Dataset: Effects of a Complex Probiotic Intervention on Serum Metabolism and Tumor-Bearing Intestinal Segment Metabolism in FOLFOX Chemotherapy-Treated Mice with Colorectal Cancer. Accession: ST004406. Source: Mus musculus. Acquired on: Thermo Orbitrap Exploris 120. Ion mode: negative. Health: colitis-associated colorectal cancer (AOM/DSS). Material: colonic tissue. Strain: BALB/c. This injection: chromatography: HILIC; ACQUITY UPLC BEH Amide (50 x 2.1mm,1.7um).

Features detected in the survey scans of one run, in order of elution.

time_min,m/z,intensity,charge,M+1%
3.04,835.763,9.7e5,1,58
3.04,735.796,9.6e5,-,-
3.04,452.899,9.5e5,-,-
3.04,1078.714,9.1e5,1,54
3.04,436.904,8.5e5,-,-
3.04,940.804,8.5e5,-,-
3.04,834.768,8.4e5,-,-
3.04,356.938,8.3e5,-,-
3.04,952.712,7.7e5,1,84
3.04,1002.698,7.7e5,1,77
3.04,1001.703,7.3e5,-,-
3.04,338.928,7.0e5,-,-
3.04,942.803,6.3e5,-,-
3.04,71.875,6.2e5,-,-
3.04,748.850,5.7e5,-,-
3.04,933.743,5.6e5,1,65
3.04,903.725,5.6e5,-,-
3.04,932.749,5.5e5,-,-
3.04,786.281,5.5e5,-,-
3.04,1050.691,5.5e5,1,101
3.04,690.806,5.5e5,-,-
3.04,854.736,5.3e5,-,-
3.04,1178.684,5.2e5,-,-
3.04,737.294,5.2e5,1,53
3.04,833.774,4.6e5,-,-
3.04,494.955,4.6e5,-,-
3.04,787.275,4.4e5,-,-
3.04,1100.676,4.2e5,1,92
3.04,534.880,4.2e5,-,-
3.04,1119.648,4.0e5,-,-
3.04,736.297,3.7e5,-,-
3.04,1099.680,3.7e5,-,-
3.04,853.741,3.7e5,-,-
3.04,953.216,3.5e5,2,186
3.04,1000.706,3.5e5,-,-
3.04,846.825,3.5e5,-,-
3.04,835.270,3.5e5,-,-
3.04,510.882,3.5e5,-,-
3.04,951.718,3.4e5,-,-
3.04,688.305,3.3e5,-,-
3.04,931.752,3.2e5,-,-
3.04,1052.189,3.1e5,2,162
3.04,836.264,3.0e5,-,-
3.04,666.801,3.0e5,-,-
3.04,1049.694,3.0e5,-,-
3.04,592.831,3.0e5,-,-
3.04,1002.204,2.8e5,-,-
3.04,904.226,2.8e5,-,-
3.04,97.978,2.8e5,-,-
3.04,345.213,2.7e5,-,-
3.04,632.857,2.7e5,-,-
3.04,171.006,2.6e5,-,-
3.04,687.311,2.5e5,-,-
3.04,689.298,2.5e5,-,-
3.04,933.247,2.4e5,1,85
3.04,788.267,2.4e5,-,-
3.04,76.312,2.3e5,-,-
3.04,160.992,2.3e5,-,-
3.04,228.063,2.2e5,-,-
3.04,1180.677,2.1e5,-,-
3.04,438.902,2.1e5,-,-
3.04,412.906,2.1e5,-,-
3.04,401.208,2.1e5,-,-
3.04,132.946,2.0e5,-,-
3.04,938.731,1.9e5,-,-
3.04,144.973,1.9e5,-,-
3.04,158.979,1.8e5,-,-
3.04,935.726,1.7e5,-,-
3.04,1005.184,1.7e5,-,-
3.04,240.951,1.7e5,-,-
3.04,87.199,1.7e5,-,-
3.05,550.875,1.3e6,1,22
3.05,554.281,1.3e6,1,27
3.05,650.849,9.1e5,1,24
3.05,787.774,8.9e5,-,-
3.05,788.770,8.0e5,-,-
3.05,886.745,7.7e5,1,26
3.05,984.721,7.4e5,-,-
3.05,904.719,6.1e5,2,58
3.05,855.731,6.0e5,1,55
3.05,1120.644,6.0e5,1,56
3.05,187.000,5.1e5,-,-
3.05,592.237,3.6e5,-,-
3.05,652.257,3.6e5,-,-
3.05,1003.197,3.3e5,2,178
3.05,1070.661,3.3e5,1,74
3.05,454.897,3.2e5,-,-
3.05,379.224,3.2e5,-,-
3.05,755.765,3.1e5,-,-
3.05,638.814,2.7e5,-,-
3.05,630.899,2.6e5,-,-
3.05,1084.677,2.5e5,-,-
3.05,986.694,2.3e5,-,-
3.05,1140.610,2.2e5,1,79
3.05,657.788,2.2e5,-,-
3.05,639.807,2.1e5,-,-
3.05,1152.643,2.0e5,-,-
3.05,855.238,1.9e5,-,-
3.05,436.944,1.9e5,-,-
3.05,665.803,1.8e5,-,-
